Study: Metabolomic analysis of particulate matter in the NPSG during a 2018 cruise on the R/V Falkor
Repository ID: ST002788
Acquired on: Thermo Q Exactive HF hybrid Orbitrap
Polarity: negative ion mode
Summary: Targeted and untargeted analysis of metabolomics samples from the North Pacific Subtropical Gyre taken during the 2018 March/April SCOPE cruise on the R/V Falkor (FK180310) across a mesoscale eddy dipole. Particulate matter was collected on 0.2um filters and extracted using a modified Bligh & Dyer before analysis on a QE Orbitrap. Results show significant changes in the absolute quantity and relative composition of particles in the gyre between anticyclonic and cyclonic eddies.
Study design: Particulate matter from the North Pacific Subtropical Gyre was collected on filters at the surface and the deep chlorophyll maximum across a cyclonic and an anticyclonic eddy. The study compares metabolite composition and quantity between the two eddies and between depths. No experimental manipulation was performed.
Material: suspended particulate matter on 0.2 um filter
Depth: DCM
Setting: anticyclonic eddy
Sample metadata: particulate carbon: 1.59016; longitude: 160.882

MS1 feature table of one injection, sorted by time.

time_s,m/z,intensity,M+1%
646,244.985,9.0e4,-
647,186.025,2.7e5,-
647,140.918,9.2e4,-
648,60.869,5.7e5,-
648,115.003,2.4e5,-
648,203.992,9.2e4,-
649,128.034,4.2e5,-
649,102.055,2.9e5,-
649,189.040,2.7e5,-
649,95.979,2.6e5,-
649,71.013,1.5e5,-
649,60.016,1.2e5,-
649,180.030,1.0e5,-
649,352.045,8.3e4,-
649,155.071,8.3e4,-
650,317.055,6.3e5,-
651,99.044,2.6e5,-
651,185.118,1.1e5,-
652,203.056,1.0e5,-
653,60.869,4.1e5,-
653,217.108,1.2e5,-
653,136.076,9.9e4,-
653,184.007,8.4e4,-
654,114.019,1.6e5,-
654,331.001,9.8e4,-
655,60.982,4.7e5,-
655,115.075,4.4e5,-
655,157.086,2.3e5,-
655,352.146,2.0e5,-
655,60.974,1.5e5,-
655,150.959,1.3e5,-
655,60.979,1.0e5,-
656,96.953,1.1e5,-
656,100.039,8.8e4,-
657,61.002,4.8e5,-
657,116.933,1.7e5,-
657,125.035,1.1e5,-
657,217.072,9.5e4,-
658,129.055,3.5e5,-
658,92.024,3.3e5,-
658,108.019,1.7e5,-
658,124.051,1.3e5,-
658,216.089,1.2e5,-
658,138.066,8.7e4,-
659,91.029,5.2e5,-
659,389.126,4.6e5,-
659,87.044,3.5e5,-
659,120.056,3.2e5,-
659,121.040,1.2e5,-
659,96.008,1.1e5,-
659,198.078,1.1e5,-
659,116.024,1.0e5,-
659,241.108,8.4e4,-
660,341.109,1.2e5,-
661,65.997,2.2e5,-
661,61.027,2.1e5,-
661,375.119,1.6e5,-
661,147.067,1.6e5,-
661,111.055,1.5e5,-
661,162.066,1.3e5,-
661,72.992,1.3e5,-
661,93.008,9.9e4,-
661,152.970,8.9e4,-
662,134.035,2.6e5,-
662,122.035,2.3e5,-
662,136.051,2.2e5,-
662,66.009,2.0e5,-
662,95.024,1.6e5,-
662,227.337,1.5e5,-
662,391.123,1.5e5,-
662,137.035,1.2e5,-
662,74.961,1.2e5,-
663,61.008,1.2e5,-
663,199.097,8.2e4,-
663,94.963,1.2e5,-
664,170.833,1.2e5,-
664,61.005,1.2e5,-
664,64.000,1.2e5,-
665,132.029,2.9e5,-
665,560.876,1.1e5,-
665,148.032,8.2e4,-
666,127.039,2.5e5,-
666,116.019,1.1e5,-
666,153.019,1.0e5,-
666,169.086,1.0e5,-
666,333.156,9.2e4,-
666,113.023,9.0e4,-
666,259.936,8.8e4,-
667,131.034,6.6e5,-
667,214.071,3.3e5,-
667,227.129,8.2e4,-
668,60.870,5.4e5,-
668,135.944,1.2e5,-
668,97.972,1.0e5,-
669,151.950,1.1e5,-
670,60.016,1.2e5,-
670,168.004,8.8e4,-
671,80.011,9.6e4,-
671,154.947,9.1e4,-
672,105.045,3.6e5,-
672,61.017,3.6e5,-
672,118.040,3.2e5,-
672,60.947,2.7e5,-
672,110.035,2.1e5,-
672,96.008,2.0e5,-
672,90.009,1.9e5,-
672,146.071,1.3e5,-
672,61.010,1.2e5,-
672,144.056,1.2e5,-
672,117.055,1.0e5,-
672,160.051,8.9e4,-
673,191.056,5.0e5,-
675,61.002,2.4e5,-
675,99.019,1.2e5,-
675,237.124,1.0e5,-
677,227.333,1.7e5,-
678,60.974,1.3e5,-
679,93.008,1.5e5,-
679,280.983,1.3e5,-
679,245.103,1.3e5,-
679,331.000,1.3e5,-
679,83.049,1.2e5,-
680,259.119,2.3e5,-
680,162.067,1.5e5,-
680,65.997,1.4e5,-
680,125.035,1.3e5,-
680,148.032,1.3e5,-
680,172.062,1.1e5,-
680,137.035,8.5e4,-
681,116.019,9.7e4,-
682,177.040,2.6e5,-
683,108.019,1.1e5,-
683,185.118,1.1e5,-
683,71.013,1.0e5,-
684,61.009,1.6e5,-
684,155.071,9.2e4,-
685,111.044,8.3e4,-
688,92.024,5.6e5,-
688,136.051,4.7e5,-
688,148.051,4.7e5,-
688,121.051,4.4e5,-
688,122.035,4.3e5,-
688,82.029,4.2e5,-
688,105.045,4.1e5,-
688,157.051,3.4e5,-
688,150.066,3.4e5,-
688,130.040,3.4e5,-
688,133.051,3.4e5,-
688,120.056,3.3e5,-
688,110.035,3.1e5,-
688,175.061,3.0e5,-
688,189.077,2.9e5,-
688,107.024,2.9e5,-
688,186.078,2.8e5,-
688,163.062,2.8e5,-
688,123.055,2.6e5,-
688,146.071,2.3e5,-
688,177.077,1.9e5,-
688,162.067,1.7e5,-
688,198.078,1.7e5,-
688,93.008,1.6e5,-
688,96.008,1.6e5,-
688,208.949,8.9e4,-
689,146.035,9.4e4,-
690,73.028,4.1e5,-
690,60.957,2.6e5,-
690,61.027,2.3e5,-
690,77.053,2.0e5,-
690,60.974,1.4e5,-
691,74.024,1.2e5,-
691,148.032,9.4e4,-
692,61.002,4.5e5,-
692,105.959,2.3e5,-
692,168.004,9.6e4,-
693,249.970,2.9e5,-
693,166.054,2.5e5,-
693,134.864,2.5e5,-
693,156.942,1.8e5,-
693,213.149,1.8e5,-
693,101.034,1.4e5,-
693,60.016,1.3e5,-
693,68.013,5.9e5,-
693,95.024,2.5e5,-
693,124.051,2.4e5,-
693,149.046,1.6e5,-
693,217.108,1.2e5,-
694,133.013,8.6e4,-
695,60.979,1.5e5,-
695,64.000,1.4e5,-
695,83.049,1.2e5,-
695,100.039,8.4e4,-
696,272.925,1.2e5,-
696,174.941,1.1e5,-
698,171.015,2.5e5,-
698,61.027,2.3e5,-
698,201.113,1.2e5,-
698,94.029,9.3e4,-
699,190.974,3.9e5,-
699,344.979,1.2e5,-
700,163.062,4.3e5,-
